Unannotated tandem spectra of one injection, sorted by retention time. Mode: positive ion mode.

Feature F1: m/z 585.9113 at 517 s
| m/z | rel. int. |
|---|---|
| 89.0612 | 7 |
| 142.0750 | 5 |
| 177.1092 | 8 |
| 181.0614 | 7 |
| 222.1271 | 5 |
| 227.1552 | 5 |
| 227.2000 | 100 |
| 228.2044 | 9 |
| 255.2310 | 9 |
| 312.2988 | 5 |
| 559.8438 | 4 |
| 582.3943 | 11 |
| 582.8597 | 7 |
| 582.9015 | 14 |
| 583.3652 | 4 |
| 583.4105 | 5 |
| 583.4626 | 5 |
| 585.9129 | 11 |

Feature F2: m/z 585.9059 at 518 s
| m/z | rel. int. |
|---|---|
| 133.0888 | 5 |
| 175.0980 | 4 |
| 183.1780 | 5 |
| 199.1723 | 5 |
| 207.1474 | 4 |
| 227.2010 | 100 |
| 228.2031 | 17 |
| 229.2083 | 5 |
| 312.7170 | 5 |
| 386.7951 | 4 |
| 405.3885 | 6 |
| 429.2687 | 4 |
| 582.8718 | 5 |
| 582.9083 | 4 |
| 583.3765 | 7 |
| 583.4261 | 4 |
| 583.9201 | 4 |
| 585.9133 | 20 |

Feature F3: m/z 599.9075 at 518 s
| m/z | rel. int. |
|---|---|
| 81.0687 | 10 |
| 133.0853 | 10 |
| 154.1074 | 9 |
| 199.1683 | 18 |
| 205.1987 | 9 |
| 227.2024 | 100 |
| 228.2037 | 33 |
| 229.1474 | 11 |
| 233.1771 | 9 |
| 255.2302 | 16 |
| 300.0808 | 9 |
| 301.7021 | 12 |
| 417.7997 | 9 |
| 433.0823 | 8 |
| 533.3951 | 11 |
| 596.3825 | 12 |
| 597.5023 | 9 |
| 597.5469 | 16 |

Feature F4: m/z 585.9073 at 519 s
| m/z | rel. int. |
|---|---|
| 89.0587 | 12 |
| 95.0837 | 5 |
| 171.1424 | 5 |
| 177.1126 | 5 |
| 183.1720 | 6 |
| 227.1654 | 6 |
| 227.2001 | 100 |
| 228.2001 | 5 |
| 255.2325 | 8 |
| 271.2253 | 5 |
| 273.1772 | 5 |
| 370.7976 | 4 |
| 567.5069 | 5 |
| 582.4366 | 6 |
| 582.9148 | 6 |
| 583.3807 | 6 |
| 583.4401 | 7 |
| 585.9076 | 22 |

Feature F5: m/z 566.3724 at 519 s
| m/z | rel. int. |
|---|---|
| 101.0962 | 3 |
| 117.0562 | 5 |
| 117.0931 | 4 |
| 133.0866 | 7 |
| 183.1724 | 4 |
| 184.1777 | 4 |
| 227.2021 | 91 |
| 228.2073 | 7 |
| 233.1730 | 3 |
| 255.2418 | 4 |
| 281.3082 | 3 |
| 282.2722 | 8 |
| 310.3152 | 8 |
| 311.2859 | 4 |
| 315.2491 | 4 |
| 327.3363 | 10 |
| 563.8937 | 5 |
| 566.3691 | 100 |

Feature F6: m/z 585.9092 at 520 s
| m/z | rel. int. |
|---|---|
| 86.0584 | 8 |
| 87.0453 | 6 |
| 117.0912 | 12 |
| 133.0865 | 5 |
| 173.1547 | 9 |
| 183.1723 | 5 |
| 186.1033 | 7 |
| 199.1678 | 11 |
| 215.1239 | 7 |
| 227.2009 | 100 |
| 228.2057 | 16 |
| 283.2613 | 6 |
| 329.2338 | 5 |
| 345.3555 | 7 |
| 582.8647 | 7 |
| 583.3770 | 10 |
| 583.4244 | 10 |
| 585.9065 | 29 |

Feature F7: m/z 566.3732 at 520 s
| m/z | rel. int. |
|---|---|
| 89.0558 | 4 |
| 97.9785 | 3 |
| 124.1184 | 3 |
| 133.0837 | 10 |
| 175.1353 | 4 |
| 183.1735 | 2 |
| 199.1643 | 4 |
| 227.2010 | 72 |
| 228.2062 | 12 |
| 255.2339 | 8 |
| 282.2809 | 9 |
| 283.2825 | 4 |
| 310.3065 | 5 |
| 311.3122 | 3 |
| 563.9072 | 5 |
| 564.3686 | 6 |
| 564.4086 | 4 |
| 566.3733 | 100 |

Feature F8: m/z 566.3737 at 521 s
| m/z | rel. int. |
|---|---|
| 109.1011 | 2 |
| 176.1352 | 2 |
| 181.1633 | 2 |
| 199.1684 | 3 |
| 200.1665 | 2 |
| 227.2004 | 41 |
| 228.2103 | 2 |
| 281.1684 | 2 |
| 282.2773 | 2 |
| 283.2850 | 2 |
| 310.3120 | 7 |
| 311.2987 | 2 |
| 311.3233 | 2 |
| 325.3335 | 2 |
| 327.3454 | 4 |
| 466.7875 | 2 |
| 564.3962 | 9 |
| 566.3732 | 100 |

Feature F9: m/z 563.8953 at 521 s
| m/z | rel. int. |
|---|---|
| 117.0876 | 10 |
| 199.0948 | 6 |
| 199.1680 | 9 |
| 227.2001 | 100 |
| 228.2070 | 9 |
| 255.2331 | 17 |
| 282.2839 | 9 |
| 301.2010 | 9 |
| 309.3269 | 10 |
| 310.3118 | 17 |
| 311.3024 | 8 |
| 327.3376 | 8 |
| 515.3240 | 7 |
| 555.8846 | 6 |
| 561.3194 | 31 |
| 561.3657 | 16 |
| 562.3287 | 12 |
| 563.8997 | 26 |

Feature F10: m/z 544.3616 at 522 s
| m/z | rel. int. |
|---|---|
| 81.0324 | 4 |
| 89.0581 | 6 |
| 117.0885 | 3 |
| 133.0863 | 6 |
| 165.0473 | 3 |
| 173.1499 | 3 |
| 199.1754 | 4 |
| 223.1591 | 3 |
| 227.2007 | 34 |
| 229.2143 | 4 |
| 255.2298 | 4 |
| 420.4767 | 4 |
| 445.7254 | 3 |
| 465.3754 | 3 |
| 538.9110 | 4 |
| 541.3789 | 4 |
| 541.8868 | 3 |
| 544.3591 | 100 |

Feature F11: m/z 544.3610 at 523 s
| m/z | rel. int. |
|---|---|
| 87.0419 | 5 |
| 117.0888 | 8 |
| 175.1333 | 5 |
| 199.1813 | 4 |
| 201.0935 | 3 |
| 215.1443 | 3 |
| 222.0237 | 3 |
| 227.2036 | 37 |
| 228.2036 | 16 |
| 283.2647 | 5 |
| 309.1626 | 3 |
| 409.2471 | 3 |
| 529.4567 | 3 |
| 541.4310 | 7 |
| 541.8844 | 5 |
| 542.3875 | 4 |
| 542.4161 | 3 |
| 544.3596 | 100 |

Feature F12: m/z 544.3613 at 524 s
| m/z | rel. int. |
|---|---|
| 81.0300 | 4 |
| 115.0735 | 2 |
| 117.0927 | 5 |
| 133.0807 | 5 |
| 166.0901 | 3 |
| 171.1386 | 7 |
| 227.2019 | 18 |
| 228.2027 | 6 |
| 229.2135 | 3 |
| 243.1236 | 2 |
| 313.2025 | 2 |
| 331.9451 | 3 |
| 399.2278 | 3 |
| 526.2607 | 2 |
| 541.3633 | 5 |
| 541.8884 | 3 |
| 542.3969 | 3 |
| 544.3599 | 100 |

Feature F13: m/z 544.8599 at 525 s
| m/z | rel. int. |
|---|---|
| 81.0314 | 13 |
| 87.0419 | 19 |
| 101.0965 | 19 |
| 146.0938 | 16 |
| 165.0910 | 19 |
| 176.1378 | 15 |
| 177.1180 | 12 |
| 199.0928 | 15 |
| 213.9758 | 13 |
| 227.2011 | 79 |
| 243.1234 | 18 |
| 253.1699 | 14 |
| 284.2655 | 15 |
| 368.3675 | 14 |
| 429.2977 | 14 |
| 430.2143 | 17 |
| 541.5474 | 19 |
| 544.8621 | 100 |

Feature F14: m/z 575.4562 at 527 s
| m/z | rel. int. |
|---|---|
| 86.0614 | 20 |
| 103.8942 | 10 |
| 125.0990 | 10 |
| 171.1399 | 48 |
| 173.1523 | 10 |
| 191.1889 | 12 |
| 199.1683 | 100 |
| 200.1741 | 16 |
| 227.2000 | 62 |
| 255.2325 | 62 |
| 311.2939 | 13 |
| 495.2889 | 11 |
| 558.4648 | 10 |
| 559.4540 | 12 |
| 572.4238 | 10 |
| 572.4654 | 17 |
| 572.8724 | 10 |
| 573.3743 | 24 |

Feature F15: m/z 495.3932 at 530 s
| m/z | rel. int. |
|---|---|
| 87.0443 | 5 |
| 95.0860 | 4 |
| 98.9600 | 4 |
| 98.9840 | 100 |
| 99.0794 | 4 |
| 99.1167 | 4 |
| 116.9947 | 12 |
| 195.1230 | 3 |
| 267.1757 | 18 |
| 268.1828 | 6 |
| 319.2137 | 4 |
| 435.3104 | 5 |
| 435.3519 | 23 |
| 436.3558 | 4 |
| 457.3353 | 3 |
| 493.2261 | 4 |
| 493.4276 | 4 |

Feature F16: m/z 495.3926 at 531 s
| m/z | rel. int. |
|---|---|
| 98.9842 | 100 |
| 111.1146 | 4 |
| 116.9968 | 3 |
| 117.0926 | 4 |
| 121.1025 | 4 |
| 162.9099 | 3 |
| 261.1299 | 4 |
| 267.1713 | 17 |
| 283.1809 | 5 |
| 322.2318 | 3 |
| 435.3678 | 16 |
| 436.3738 | 3 |
| 437.2528 | 4 |
| 457.3329 | 7 |
| 479.3850 | 3 |
| 493.2282 | 4 |
| 493.3760 | 4 |

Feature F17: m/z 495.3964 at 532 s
| m/z | rel. int. |
|---|---|
| 98.9838 | 100 |
| 116.9952 | 7 |
| 266.8987 | 4 |
| 267.1722 | 19 |
| 268.2161 | 3 |
| 398.3201 | 3 |
| 435.3597 | 21 |
| 457.3500 | 9 |
| 458.3347 | 4 |

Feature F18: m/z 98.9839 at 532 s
| m/z | rel. int. |
|---|---|
| 80.9704 | 8 |
| 98.9841 | 100 |

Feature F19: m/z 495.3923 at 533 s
| m/z | rel. int. |
|---|---|
| 98.9837 | 100 |
| 99.0799 | 6 |
| 99.1170 | 4 |
| 116.9928 | 12 |
| 169.2059 | 4 |
| 179.1029 | 3 |
| 267.1740 | 22 |
| 268.1716 | 5 |
| 287.1541 | 4 |
| 381.3221 | 4 |
| 435.2718 | 4 |
| 435.3610 | 20 |
| 436.3793 | 6 |
| 457.3405 | 14 |
| 473.2750 | 4 |
| 475.3956 | 3 |
| 476.3402 | 4 |
| 493.2190 | 3 |

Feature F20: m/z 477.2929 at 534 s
| m/z | rel. int. |
|---|---|
| 98.9838 | 100 |
| 116.9948 | 10 |
| 253.0451 | 3 |
| 267.1700 | 15 |
| 435.3609 | 19 |
| 436.3689 | 6 |

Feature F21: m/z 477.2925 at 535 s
| m/z | rel. int. |
|---|---|
| 98.9845 | 100 |
| 116.9923 | 3 |
| 267.1733 | 13 |
| 365.1689 | 3 |
| 435.3620 | 17 |
| 475.2810 | 4 |

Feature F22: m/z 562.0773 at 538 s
| m/z | rel. int. |
|---|---|
| 117.0913 | 3 |
| 175.1334 | 4 |
| 273.1880 | 6 |
| 281.2974 | 16 |
| 282.2787 | 100 |
| 283.2838 | 16 |
| 299.3063 | 24 |
| 309.3291 | 18 |
| 310.3102 | 100 |
| 311.3148 | 15 |
| 327.3382 | 16 |
| 559.3815 | 5 |

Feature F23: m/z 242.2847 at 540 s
| m/z | rel. int. |
|---|---|
| 83.0837 | 2 |
| 85.0994 | 13 |
| 242.2861 | 100 |

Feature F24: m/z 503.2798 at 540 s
| m/z | rel. int. |
|---|---|
| 89.0580 | 11 |
| 109.0991 | 6 |
| 133.1027 | 15 |
| 263.1996 | 5 |
| 297.2391 | 6 |
| 340.3606 | 6 |
| 341.2047 | 11 |
| 411.2684 | 6 |
| 459.3409 | 9 |
| 500.4204 | 7 |
| 501.2661 | 6 |
| 501.3299 | 19 |
| 501.3695 | 5 |
| 501.4331 | 5 |
| 503.2833 | 100 |

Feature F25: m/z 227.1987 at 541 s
| m/z | rel. int. |
|---|---|
| 149.0899 | 11 |
| 155.1486 | 9 |
| 168.1622 | 5 |
| 184.2122 | 13 |
| 197.1570 | 10 |
| 227.1983 | 100 |

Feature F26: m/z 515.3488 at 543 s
| m/z | rel. int. |
|---|---|
| 81.0297 | 32 |
| 98.9825 | 100 |
| 158.9497 | 32 |
| 163.1487 | 33 |
| 175.1398 | 29 |
| 185.1503 | 27 |
| 191.9010 | 35 |
| 214.1842 | 33 |
| 247.2279 | 34 |
| 255.1191 | 27 |
| 283.2558 | 34 |
| 365.2216 | 38 |
| 374.1860 | 28 |
| 457.2769 | 26 |
| 475.3055 | 36 |
| 512.3817 | 35 |
| 513.3182 | 26 |
| 513.5071 | 72 |

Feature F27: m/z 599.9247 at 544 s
| m/z | rel. int. |
|---|---|
| 115.0785 | 20 |
| 131.0692 | 17 |
| 163.0981 | 19 |
| 175.1305 | 20 |
| 191.8968 | 27 |
| 205.1003 | 28 |
| 227.1990 | 100 |
| 228.2061 | 27 |
| 255.2296 | 94 |
| 256.2329 | 50 |
| 283.2590 | 27 |
| 302.7034 | 19 |
| 422.3092 | 19 |
| 596.4567 | 24 |
| 597.4192 | 26 |
| 597.5145 | 29 |
| 597.9474 | 21 |
| 599.9208 | 52 |

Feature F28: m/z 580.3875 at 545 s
| m/z | rel. int. |
|---|---|
| 81.0311 | 13 |
| 111.0467 | 12 |
| 117.0892 | 16 |
| 133.0836 | 13 |
| 135.1066 | 8 |
| 175.1310 | 9 |
| 199.1694 | 8 |
| 227.2052 | 27 |
| 228.2028 | 7 |
| 233.1758 | 10 |
| 247.8347 | 8 |
| 255.2310 | 32 |
| 280.2315 | 11 |
| 282.2802 | 8 |
| 283.2783 | 7 |
| 299.3022 | 13 |
| 577.4015 | 8 |
| 580.3876 | 100 |

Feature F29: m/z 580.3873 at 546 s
| m/z | rel. int. |
|---|---|
| 81.0298 | 9 |
| 88.0496 | 8 |
| 117.0897 | 10 |
| 157.1319 | 6 |
| 227.1989 | 18 |
| 243.1466 | 5 |
| 255.2325 | 27 |
| 282.2833 | 7 |
| 283.2629 | 11 |
| 302.2067 | 7 |
| 418.2864 | 5 |
| 429.2952 | 8 |
| 497.3450 | 6 |
| 505.3279 | 10 |
| 577.4704 | 5 |
| 577.9146 | 5 |
| 578.4161 | 8 |
| 580.3880 | 100 |

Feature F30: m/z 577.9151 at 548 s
| m/z | rel. int. |
|---|---|
| 87.0434 | 41 |
| 117.0891 | 100 |
| 157.0648 | 22 |
| 175.1351 | 93 |
| 175.1600 | 19 |
| 186.1252 | 40 |
| 215.1445 | 36 |
| 227.2045 | 64 |
| 244.1626 | 60 |
| 255.2276 | 94 |
| 256.2462 | 22 |
| 283.2605 | 25 |
| 291.2173 | 21 |
| 315.7126 | 21 |
| 324.2870 | 26 |
| 341.3302 | 22 |
| 411.2653 | 26 |
| 575.3854 | 52 |

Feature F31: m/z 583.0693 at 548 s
| m/z | rel. int. |
|---|---|
| 81.0298 | 6 |
| 86.0982 | 5 |
| 115.0780 | 6 |
| 117.0918 | 16 |
| 171.1349 | 4 |
| 175.1328 | 9 |
| 177.1206 | 5 |
| 186.1251 | 13 |
| 215.1485 | 7 |
| 227.2069 | 5 |
| 262.1841 | 4 |
| 273.1864 | 8 |
| 281.2639 | 5 |
| 580.2609 | 6 |
| 580.3878 | 100 |
| 580.8968 | 56 |
| 581.3959 | 32 |
| 581.5245 | 6 |

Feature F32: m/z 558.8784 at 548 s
| m/z | rel. int. |
|---|---|
| 83.0838 | 12 |
| 87.0392 | 14 |
| 124.0866 | 79 |
| 145.0815 | 11 |
| 215.1702 | 15 |
| 227.1908 | 18 |
| 228.2077 | 18 |
| 244.1650 | 16 |
| 255.2328 | 20 |
| 282.7247 | 13 |
| 299.2505 | 12 |
| 475.7194 | 13 |
| 515.3135 | 14 |
| 516.3325 | 14 |
| 537.5173 | 11 |
| 556.3883 | 11 |
| 557.3263 | 17 |
| 558.8751 | 100 |

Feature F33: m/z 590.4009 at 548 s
| m/z | rel. int. |
|---|---|
| 81.0332 | 9 |
| 186.1265 | 8 |
| 218.1489 | 6 |
| 234.1820 | 7 |
| 255.2306 | 9 |
| 301.6972 | 6 |
| 310.3126 | 9 |
| 311.2881 | 6 |
| 327.3359 | 7 |
| 363.0594 | 6 |
| 389.3518 | 6 |
| 531.2520 | 7 |
| 575.1776 | 6 |
| 587.3295 | 7 |
| 587.4127 | 6 |
| 587.5453 | 100 |
| 588.5500 | 40 |
| 590.4089 | 17 |

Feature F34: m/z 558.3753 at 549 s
| m/z | rel. int. |
|---|---|
| 87.0422 | 4 |
| 119.0746 | 3 |
| 124.0861 | 37 |
| 125.0848 | 9 |
| 127.0704 | 4 |
| 212.2066 | 3 |
| 221.1671 | 3 |
| 222.9163 | 3 |
| 227.2004 | 23 |
| 255.2307 | 16 |
| 257.1769 | 4 |
| 391.1971 | 6 |
| 483.3680 | 5 |
| 537.5212 | 3 |
| 539.2691 | 5 |
| 555.8950 | 9 |
| 556.3779 | 11 |
| 558.3774 | 100 |

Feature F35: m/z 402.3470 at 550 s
| m/z | rel. int. |
|---|---|
| 97.0642 | 6 |
| 97.0985 | 5 |
| 121.0638 | 10 |
| 136.0463 | 7 |
| 137.0597 | 42 |
| 138.0651 | 12 |
| 150.0955 | 7 |
| 152.0774 | 5 |
| 163.0743 | 4 |
| 177.0912 | 43 |
| 178.0965 | 5 |
| 191.1087 | 4 |
| 263.1855 | 5 |
| 299.1634 | 4 |
| 338.0373 | 9 |
| 400.2402 | 4 |
| 400.2814 | 10 |
| 402.3503 | 100 |

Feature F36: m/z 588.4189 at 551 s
| m/z | rel. int. |
|---|---|
| 87.0436 | 100 |
| 99.0780 | 30 |
| 116.0369 | 32 |
| 156.0727 | 39 |
| 156.1009 | 29 |
| 175.1334 | 48 |
| 212.0006 | 32 |
| 226.1571 | 31 |
| 247.1582 | 35 |
| 299.2123 | 32 |
| 307.1810 | 28 |
| 309.3304 | 28 |
| 312.2434 | 27 |
| 330.0172 | 29 |
| 332.2165 | 30 |
| 565.4005 | 34 |
| 585.3957 | 29 |
| 586.4861 | 30 |

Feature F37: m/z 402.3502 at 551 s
| m/z | rel. int. |
|---|---|
| 136.0533 | 10 |
| 137.0581 | 16 |
| 138.0661 | 13 |
| 139.0707 | 5 |
| 149.0539 | 4 |
| 150.0665 | 5 |
| 159.0830 | 8 |
| 163.0707 | 7 |
| 171.1355 | 5 |
| 177.0880 | 6 |
| 178.0878 | 4 |
| 191.1016 | 5 |
| 215.9312 | 6 |
| 231.1706 | 4 |
| 353.4041 | 4 |
| 360.9941 | 4 |
| 400.2702 | 6 |
| 402.3474 | 100 |

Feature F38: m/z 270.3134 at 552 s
| m/z | rel. int. |
|---|---|
| 107.9711 | 8 |
| 163.1170 | 10 |
| 197.1450 | 6 |
| 227.1271 | 4 |
| 227.2500 | 4 |
| 270.3173 | 100 |

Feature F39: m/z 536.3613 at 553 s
| m/z | rel. int. |
|---|---|
| 123.1140 | 8 |
| 173.0935 | 9 |
| 198.9100 | 34 |
| 199.9083 | 14 |
| 200.9107 | 14 |
| 203.1261 | 11 |
| 281.2864 | 10 |
| 282.2800 | 100 |
| 283.2383 | 10 |
| 283.2859 | 23 |
| 285.0009 | 8 |
| 299.3044 | 13 |
| 371.1006 | 11 |
| 389.0955 | 8 |
| 474.4239 | 9 |
| 533.3721 | 10 |
| 534.5536 | 16 |
| 536.3635 | 18 |

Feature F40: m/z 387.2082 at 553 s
| m/z | rel. int. |
|---|---|
| 161.0959 | 41 |
| 170.1591 | 33 |
| 196.0069 | 30 |
| 216.9727 | 33 |
| 281.2488 | 37 |
| 328.0114 | 28 |
| 328.3199 | 64 |
| 332.9440 | 44 |
| 339.3425 | 75 |
| 341.1896 | 64 |
| 351.2180 | 62 |
| 369.2741 | 36 |
| 385.1426 | 39 |
| 385.2063 | 56 |
| 385.2514 | 100 |
| 385.2964 | 34 |
| 385.3488 | 86 |

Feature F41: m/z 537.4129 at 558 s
| m/z | rel. int. |
|---|---|
| 184.9301 | 5 |
| 198.9095 | 16 |
| 214.9801 | 5 |
| 234.1497 | 6 |
| 250.2650 | 8 |
| 256.2624 | 6 |
| 281.2965 | 27 |
| 282.2824 | 47 |
| 283.2830 | 16 |
| 283.3178 | 6 |
| 299.3039 | 16 |
| 310.3142 | 5 |
| 477.3219 | 7 |
| 480.3294 | 5 |
| 534.4836 | 5 |
| 534.5568 | 6 |
| 535.4796 | 6 |
| 537.4160 | 100 |

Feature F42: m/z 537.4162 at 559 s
| m/z | rel. int. |
|---|---|
| 85.0987 | 5 |
| 198.9082 | 13 |
| 216.9253 | 5 |
| 227.2005 | 6 |
| 274.2754 | 5 |
| 281.2938 | 5 |
| 282.2791 | 45 |
| 283.2861 | 10 |
| 299.3075 | 15 |
| 307.2666 | 6 |
| 325.0482 | 5 |
| 479.3185 | 7 |
| 480.3194 | 5 |
| 508.0694 | 5 |
| 509.8564 | 5 |
| 535.2178 | 5 |
| 535.5649 | 8 |
| 537.4134 | 100 |

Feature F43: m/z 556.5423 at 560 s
| m/z | rel. int. |
|---|---|
| 87.0427 | 25 |
| 95.0928 | 18 |
| 111.9357 | 23 |
| 124.0868 | 82 |
| 142.0824 | 13 |
| 252.2688 | 35 |
| 253.2712 | 24 |
| 270.2920 | 42 |
| 282.2892 | 17 |
| 285.2918 | 13 |
| 319.1540 | 12 |
| 538.5198 | 56 |
| 539.5303 | 24 |
| 553.4533 | 23 |
| 553.8538 | 13 |
| 554.3545 | 26 |
| 554.4213 | 100 |
| 554.8958 | 15 |

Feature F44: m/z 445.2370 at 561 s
| m/z | rel. int. |
|---|---|
| 107.9668 | 6 |
| 109.0980 | 6 |
| 125.1300 | 8 |
| 162.9062 | 6 |
| 163.0583 | 16 |
| 168.0701 | 4 |
| 183.0607 | 6 |
| 190.1665 | 8 |
| 228.0921 | 5 |
| 384.3172 | 6 |
| 385.2408 | 6 |
| 399.2144 | 6 |
| 402.1211 | 6 |
| 443.2890 | 21 |
| 443.3357 | 47 |
| 445.2433 | 100 |

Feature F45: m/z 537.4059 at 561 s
| m/z | rel. int. |
|---|---|
| 87.0422 | 25 |
| 101.0660 | 10 |
| 198.9101 | 42 |
| 205.2199 | 10 |
| 208.9055 | 11 |
| 227.2022 | 11 |
| 247.2505 | 12 |
| 281.2927 | 35 |
| 282.2802 | 100 |
| 283.2801 | 22 |
| 284.2708 | 10 |
| 299.3041 | 15 |
| 371.1494 | 10 |
| 499.2678 | 10 |
| 534.3807 | 11 |
| 534.5623 | 11 |
| 535.3554 | 13 |
| 537.4130 | 93 |

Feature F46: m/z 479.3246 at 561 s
| m/z | rel. int. |
|---|---|
| 85.1042 | 4 |
| 87.0388 | 5 |
| 89.0469 | 3 |
| 98.9832 | 100 |
| 116.9916 | 4 |
| 145.0859 | 4 |
| 221.1551 | 3 |
| 251.0434 | 3 |
| 267.1712 | 20 |
| 285.1863 | 5 |
| 327.2831 | 3 |
| 430.3151 | 4 |
| 431.3490 | 3 |
| 435.3569 | 14 |
| 436.3703 | 13 |
| 465.3451 | 6 |
| 476.4480 | 4 |
| 479.3269 | 34 |

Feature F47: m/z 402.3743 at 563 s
| m/z | rel. int. |
|---|---|
| 81.0686 | 7 |
| 121.1005 | 7 |
| 193.1967 | 11 |
| 199.1457 | 8 |
| 207.1120 | 7 |
| 221.1625 | 8 |
| 247.2442 | 8 |
| 257.2244 | 8 |
| 263.2450 | 9 |
| 296.0068 | 8 |
| 343.0285 | 9 |
| 344.3556 | 9 |
| 345.1733 | 9 |
| 383.3502 | 7 |
| 400.2818 | 17 |
| 400.3293 | 7 |
| 400.4214 | 6 |
| 402.3762 | 100 |

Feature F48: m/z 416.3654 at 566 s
| m/z | rel. int. |
|---|---|
| 119.0851 | 7 |
| 150.0686 | 9 |
| 151.0754 | 52 |
| 152.0809 | 8 |
| 159.0870 | 3 |
| 162.0675 | 4 |
| 164.0825 | 4 |
| 166.0947 | 2 |
| 177.0919 | 8 |
| 191.1075 | 10 |
| 205.1247 | 6 |
| 219.2414 | 3 |
| 251.1306 | 3 |
| 346.2981 | 3 |
| 373.3243 | 3 |
| 388.3246 | 2 |
| 408.0614 | 3 |
| 416.3634 | 100 |

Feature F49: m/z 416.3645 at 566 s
| m/z | rel. int. |
|---|---|
| 123.0816 | 7 |
| 127.1417 | 3 |
| 135.0753 | 3 |
| 150.0688 | 9 |
| 150.0995 | 5 |
| 151.0751 | 100 |
| 152.0818 | 15 |
| 164.0844 | 4 |
| 165.0859 | 7 |
| 177.0919 | 5 |
| 177.1267 | 7 |
| 190.0954 | 4 |
| 191.1043 | 15 |
| 192.9040 | 3 |
| 203.1777 | 3 |
| 205.1194 | 15 |
| 233.1600 | 5 |
| 416.3629 | 82 |

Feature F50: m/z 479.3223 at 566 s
| m/z | rel. int. |
|---|---|
| 98.9835 | 100 |
| 99.0798 | 4 |
| 116.9955 | 5 |
| 177.1132 | 3 |
| 195.0987 | 3 |
| 227.1969 | 8 |
| 229.1217 | 4 |
| 235.1333 | 5 |
| 267.1737 | 18 |
| 268.1819 | 9 |
| 317.0321 | 5 |
| 418.1235 | 4 |
| 431.3430 | 4 |
| 435.3561 | 15 |
| 436.3668 | 5 |
| 437.3577 | 3 |
| 459.2725 | 3 |
| 479.3210 | 27 |

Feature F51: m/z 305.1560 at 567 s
| m/z | rel. int. |
|---|---|
| 81.0518 | 15 |
| 273.1301 | 9 |
| 303.1495 | 7 |
| 303.1885 | 7 |
| 303.3096 | 8 |
| 305.1574 | 100 |

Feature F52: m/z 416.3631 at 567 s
| m/z | rel. int. |
|---|---|
| 99.1142 | 3 |
| 100.0857 | 4 |
| 109.0972 | 3 |
| 111.1121 | 4 |
| 119.0830 | 10 |
| 120.0914 | 4 |
| 145.1080 | 4 |
| 150.0659 | 13 |
| 151.0754 | 80 |
| 152.0803 | 12 |
| 177.0896 | 5 |
| 178.0939 | 4 |
| 191.1067 | 15 |
| 220.1577 | 8 |
| 275.1040 | 4 |
| 305.3355 | 4 |
| 414.2893 | 5 |
| 416.3674 | 100 |

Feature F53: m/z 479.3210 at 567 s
| m/z | rel. int. |
|---|---|
| 87.0426 | 3 |
| 98.9838 | 100 |
| 116.9930 | 10 |
| 124.9363 | 6 |
| 157.1187 | 4 |
| 267.1645 | 14 |
| 285.2675 | 3 |
| 287.2587 | 4 |
| 301.8795 | 4 |
| 431.3527 | 3 |
| 435.3537 | 10 |
| 436.3681 | 9 |

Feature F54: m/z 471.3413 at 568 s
| m/z | rel. int. |
|---|---|
| 98.9805 | 51 |
| 133.0222 | 38 |
| 133.0639 | 31 |
| 140.0656 | 34 |
| 155.8430 | 100 |
| 171.0419 | 37 |
| 195.0357 | 42 |
| 208.9108 | 26 |
| 217.1947 | 49 |
| 353.1566 | 28 |
| 372.0844 | 38 |
| 423.3300 | 35 |
| 460.2587 | 28 |
| 469.3604 | 29 |

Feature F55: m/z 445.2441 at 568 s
| m/z | rel. int. |
|---|---|
| 98.9821 | 6 |
| 109.1026 | 7 |
| 139.0749 | 7 |
| 170.0484 | 4 |
| 191.0814 | 5 |
| 258.3252 | 7 |
| 329.1074 | 5 |
| 359.9663 | 11 |
| 399.2472 | 12 |
| 400.2356 | 6 |
| 402.3586 | 7 |
| 443.2926 | 27 |
| 443.3372 | 27 |
| 445.2446 | 100 |

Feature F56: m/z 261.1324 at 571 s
| m/z | rel. int. |
|---|---|
| 182.0444 | 5 |
| 199.9475 | 4 |
| 224.9103 | 6 |
| 235.8806 | 5 |
| 242.1017 | 6 |
| 261.1300 | 100 |

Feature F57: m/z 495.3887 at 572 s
| m/z | rel. int. |
|---|---|
| 98.9840 | 100 |
| 158.9740 | 3 |
| 169.1973 | 4 |
| 265.0030 | 5 |
| 267.1703 | 25 |
| 284.8215 | 3 |
| 323.1869 | 3 |
| 354.2094 | 4 |
| 397.4576 | 3 |
| 401.3427 | 3 |
| 435.3629 | 31 |
| 436.3645 | 12 |
| 453.3441 | 4 |
| 457.3466 | 22 |
| 457.4759 | 4 |
| 492.5534 | 4 |

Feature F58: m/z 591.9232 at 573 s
| m/z | rel. int. |
|---|---|
| 175.1376 | 25 |
| 227.2040 | 74 |
| 255.2290 | 38 |
| 262.0554 | 31 |
| 283.2699 | 62 |
| 291.2199 | 34 |
| 310.3153 | 100 |
| 311.3063 | 33 |
| 327.3355 | 33 |
| 558.9811 | 31 |
| 588.3995 | 29 |
| 588.5605 | 70 |
| 588.8812 | 30 |
| 589.1849 | 49 |
| 589.3255 | 46 |
| 589.3630 | 54 |
| 590.3745 | 28 |
| 591.9148 | 29 |

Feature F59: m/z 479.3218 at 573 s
| m/z | rel. int. |
|---|---|
| 98.9833 | 100 |
| 116.9957 | 6 |
| 124.9380 | 6 |
| 139.0823 | 4 |
| 173.0137 | 4 |
| 177.1084 | 3 |
| 178.1574 | 3 |
| 210.0517 | 5 |
| 267.1753 | 15 |
| 271.0950 | 4 |
| 308.1631 | 3 |
| 349.1231 | 4 |
| 367.8048 | 4 |
| 421.2182 | 4 |
| 431.3712 | 6 |
| 432.3535 | 4 |
| 435.3601 | 30 |
| 479.3231 | 82 |

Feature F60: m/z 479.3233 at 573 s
| m/z | rel. int. |
|---|---|
| 98.9841 | 100 |
| 116.9929 | 12 |
| 133.0824 | 4 |
| 219.1259 | 3 |
| 267.1729 | 11 |
| 268.1857 | 3 |
| 311.1442 | 8 |
| 415.2605 | 4 |
| 435.3562 | 12 |
| 436.3642 | 12 |
| 476.3248 | 4 |
| 479.3237 | 72 |

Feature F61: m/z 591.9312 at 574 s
| m/z | rel. int. |
|---|---|
| 99.0786 | 18 |
| 117.0886 | 28 |
| 227.2020 | 45 |
| 253.1534 | 24 |
| 258.8843 | 18 |
| 278.9750 | 21 |
| 283.2597 | 32 |
| 293.1956 | 21 |
| 310.3154 | 100 |
| 311.2984 | 34 |
| 528.3484 | 20 |
| 588.5567 | 37 |
| 589.3172 | 20 |
| 589.3507 | 42 |
| 589.3871 | 55 |
| 589.4459 | 37 |
| 589.5551 | 21 |
| 590.3804 | 42 |

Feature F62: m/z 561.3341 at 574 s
| m/z | rel. int. |
|---|---|
| 109.1032 | 6 |
| 124.0856 | 50 |
| 126.0658 | 6 |
| 227.1982 | 8 |
| 243.1176 | 6 |
| 279.2494 | 6 |
| 282.2776 | 18 |
| 309.3251 | 7 |
| 310.3049 | 9 |
| 350.8416 | 7 |
| 397.0135 | 7 |
| 416.2353 | 8 |
| 457.2714 | 11 |
| 479.3163 | 7 |
| 493.9999 | 7 |
| 515.3205 | 22 |
| 517.3251 | 7 |
| 559.3868 | 100 |

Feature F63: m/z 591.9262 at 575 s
| m/z | rel. int. |
|---|---|
| 101.0972 | 26 |
| 171.0612 | 29 |
| 175.1210 | 25 |
| 214.1412 | 24 |
| 215.1458 | 24 |
| 227.2095 | 37 |
| 255.2312 | 25 |
| 272.0174 | 24 |
| 282.2516 | 25 |
| 283.2602 | 50 |
| 310.3070 | 65 |
| 351.1734 | 24 |
| 585.2399 | 22 |
| 588.3707 | 30 |
| 588.4384 | 29 |
| 589.3602 | 80 |
| 590.4008 | 39 |
| 591.9225 | 100 |

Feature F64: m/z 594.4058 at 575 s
| m/z | rel. int. |
|---|---|
| 83.0838 | 7 |
| 160.1080 | 8 |
| 227.2005 | 18 |
| 255.2250 | 7 |
| 282.2730 | 7 |
| 288.6919 | 12 |
| 308.2949 | 7 |
| 310.3065 | 11 |
| 311.3111 | 10 |
| 327.3534 | 18 |
| 374.0708 | 7 |
| 415.2259 | 7 |
| 501.0854 | 9 |
| 591.3895 | 7 |
| 592.3783 | 7 |
| 592.4284 | 16 |
| 592.5434 | 10 |
| 594.4046 | 100 |

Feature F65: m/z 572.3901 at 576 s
| m/z | rel. int. |
|---|---|
| 89.0614 | 7 |
| 133.0869 | 10 |
| 227.2045 | 7 |
| 239.1512 | 6 |
| 266.2882 | 13 |
| 284.2864 | 9 |
| 315.1455 | 7 |
| 485.3323 | 7 |
| 528.1733 | 6 |
| 534.5254 | 9 |
| 552.5367 | 39 |
| 553.5493 | 15 |
| 569.3130 | 11 |
| 569.4371 | 11 |
| 569.4796 | 10 |
| 570.4313 | 14 |
| 570.5552 | 45 |
| 572.3912 | 100 |

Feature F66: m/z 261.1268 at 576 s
| m/z | rel. int. |
|---|---|
| 138.1011 | 92 |
| 231.0347 | 100 |
| 243.1426 | 69 |
| 259.1323 | 62 |

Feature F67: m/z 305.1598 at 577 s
| m/z | rel. int. |
|---|---|
| 113.0580 | 5 |
| 186.1329 | 4 |
| 257.2349 | 5 |
| 265.0265 | 4 |
| 303.1407 | 10 |
| 303.3103 | 4 |
| 305.1576 | 100 |

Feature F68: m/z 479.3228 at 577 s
| m/z | rel. int. |
|---|---|
| 98.9837 | 100 |
| 113.0986 | 3 |
| 124.9362 | 4 |
| 267.1780 | 9 |
| 311.1353 | 6 |
| 435.3621 | 12 |
| 436.3650 | 5 |
| 479.3233 | 98 |

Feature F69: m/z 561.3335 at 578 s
| m/z | rel. int. |
|---|---|
| 103.0703 | 5 |
| 115.0787 | 7 |
| 124.0863 | 31 |
| 137.0552 | 4 |
| 137.1360 | 5 |
| 177.1064 | 5 |
| 180.1094 | 5 |
| 282.2802 | 18 |
| 310.3161 | 16 |
| 396.9450 | 5 |
| 457.2790 | 8 |
| 479.3306 | 6 |
| 515.3148 | 18 |
| 516.3185 | 7 |
| 559.3820 | 100 |
| 559.5065 | 14 |
| 559.5535 | 7 |
| 561.3267 | 64 |

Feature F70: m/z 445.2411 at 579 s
| m/z | rel. int. |
|---|---|
| 118.0781 | 4 |
| 190.9403 | 6 |
| 215.0891 | 4 |
| 221.0747 | 4 |
| 295.1856 | 6 |
| 357.1880 | 5 |
| 388.8037 | 4 |
| 399.2405 | 25 |
| 400.2114 | 5 |
| 400.2448 | 7 |
| 427.2108 | 5 |
| 443.2956 | 19 |
| 443.3261 | 18 |
| 445.2433 | 100 |

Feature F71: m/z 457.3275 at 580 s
| m/z | rel. int. |
|---|---|
| 95.0860 | 60 |
| 127.0758 | 100 |
| 154.0012 | 88 |
| 190.8866 | 43 |
| 217.0407 | 71 |
| 238.7362 | 38 |
| 288.1193 | 62 |
| 289.1577 | 88 |
| 316.1894 | 98 |
| 348.2239 | 48 |
| 353.2206 | 74 |
| 410.3221 | 45 |
| 417.2284 | 43 |
| 437.4460 | 81 |
| 454.3153 | 71 |
| 455.0367 | 57 |
| 455.2938 | 38 |
| 455.3429 | 40 |

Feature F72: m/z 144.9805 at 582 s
| m/z | rel. int. |
|---|---|
| 121.9454 | 7 |
| 121.9659 | 100 |
| 123.9628 | 14 |
| 131.9635 | 20 |
| 144.9802 | 14 |

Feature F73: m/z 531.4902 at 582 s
| m/z | rel. int. |
|---|---|
| 190.9018 | 8 |
| 198.9095 | 8 |
| 285.1707 | 8 |
| 323.2614 | 7 |
| 348.1878 | 7 |
| 363.2516 | 6 |
| 408.7911 | 6 |
| 462.0355 | 8 |
| 486.2982 | 6 |
| 499.8445 | 10 |
| 528.3322 | 12 |
| 528.3936 | 22 |
| 528.5419 | 14 |
| 529.1492 | 6 |
| 529.3218 | 11 |
| 531.4840 | 100 |

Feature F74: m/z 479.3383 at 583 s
| m/z | rel. int. |
|---|---|
| 98.9845 | 100 |
| 124.9396 | 30 |
| 131.0112 | 4 |
| 207.1761 | 6 |
| 252.1599 | 5 |
| 267.1709 | 8 |
| 311.1302 | 12 |
| 425.6754 | 4 |
| 431.3425 | 6 |
| 433.2178 | 8 |
| 435.3475 | 10 |
| 436.3548 | 15 |
| 449.2929 | 5 |
| 461.4400 | 5 |
| 472.3561 | 4 |
| 476.4198 | 5 |
| 477.3185 | 6 |
| 477.4010 | 4 |

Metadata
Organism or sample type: Homo sapiens
Instrument: maXis impact HD
Run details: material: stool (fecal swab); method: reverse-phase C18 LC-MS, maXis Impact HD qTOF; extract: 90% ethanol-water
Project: American Gut Phase 1 - Metabolomics
